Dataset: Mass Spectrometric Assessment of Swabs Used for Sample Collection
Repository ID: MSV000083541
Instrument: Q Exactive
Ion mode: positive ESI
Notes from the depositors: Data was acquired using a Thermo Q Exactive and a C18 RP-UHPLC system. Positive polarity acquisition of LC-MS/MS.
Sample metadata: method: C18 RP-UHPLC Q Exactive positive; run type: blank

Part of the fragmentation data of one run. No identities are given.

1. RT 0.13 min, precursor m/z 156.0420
1) 156.0423 91
2) 132.9588 12
3) 131.9743 57
4) 130.0629 6
5) 115.9643 3
6) 113.9638 100
7) 108.9582 7
8) 90.9478 28
9) 74.0968 18
10) 73.9379 4
11) 72.9374 68

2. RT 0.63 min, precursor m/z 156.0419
1) 156.0423 81
2) 132.9763 6
3) 132.9589 10
4) 131.9743 60
5) 130.0630 12
6) 115.9641 9
7) 113.9637 100
8) 108.9585 5
9) 90.9477 31
10) 74.0967 15
11) 72.9374 70

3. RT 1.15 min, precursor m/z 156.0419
1) 156.0423 92
2) 132.9586 9
3) 131.9743 55
4) 130.0629 9
5) 115.9641 6
6) 114.9669 6
7) 113.9638 100
8) 108.9585 5
9) 90.9476 28
10) 74.0967 17
11) 72.9374 70

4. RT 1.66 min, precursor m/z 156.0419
1) 156.0422 88
2) 132.9587 8
3) 131.9743 52
4) 130.0629 10
5) 115.9639 6
6) 114.9650 3
7) 113.9638 100
8) 90.9477 26
9) 74.0968 16
10) 72.9374 67

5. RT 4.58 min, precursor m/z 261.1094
1) 261.1092 100
2) 256.8820 2
3) 219.1743 2
4) 189.1886 2
5) 149.0227 2
6) 102.9699 2
7) 84.9599 19
8) 82.0093 1
9) 57.0451 1

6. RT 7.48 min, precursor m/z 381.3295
1) 381.3297 100
2) 288.2244 6
3) 260.7807 6
4) 221.7689 6
5) 145.0434 23
6) 140.8923 6
7) 129.0479 25

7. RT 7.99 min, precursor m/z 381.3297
1) 381.3300 100
2) 365.2962 2
3) 363.3183 9
4) 343.3009 2
5) 248.7620 2
6) 212.2138 2
7) 145.0430 25
8) 131.0271 3
9) 129.0482 17
10) 120.0831 2
11) 66.8955 2

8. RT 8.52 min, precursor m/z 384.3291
1) 384.3293 100
2) 226.9825 5
3) 151.0859 5
4) 126.0616 4
5) 110.8759 4
6) 92.0528 19
7) 84.9020 4
8) 78.9323 4

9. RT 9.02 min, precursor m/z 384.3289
1) 384.3294 100
2) 364.3436 3
3) 175.1162 3
4) 160.0631 3
5) 92.0527 17
6) 70.9655 2

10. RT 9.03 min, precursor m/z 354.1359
1) 331.1208 15
2) 312.3253 5
3) 237.0062 19
4) 218.9951 100
5) 217.9974 4
6) 198.0213 6
7) 175.0053 71
8) 156.9949 46
9) 131.9748 4
10) 127.1553 4
11) 113.9637 5
12) 90.9478 7
13) 72.9375 7
14) 71.0859 6
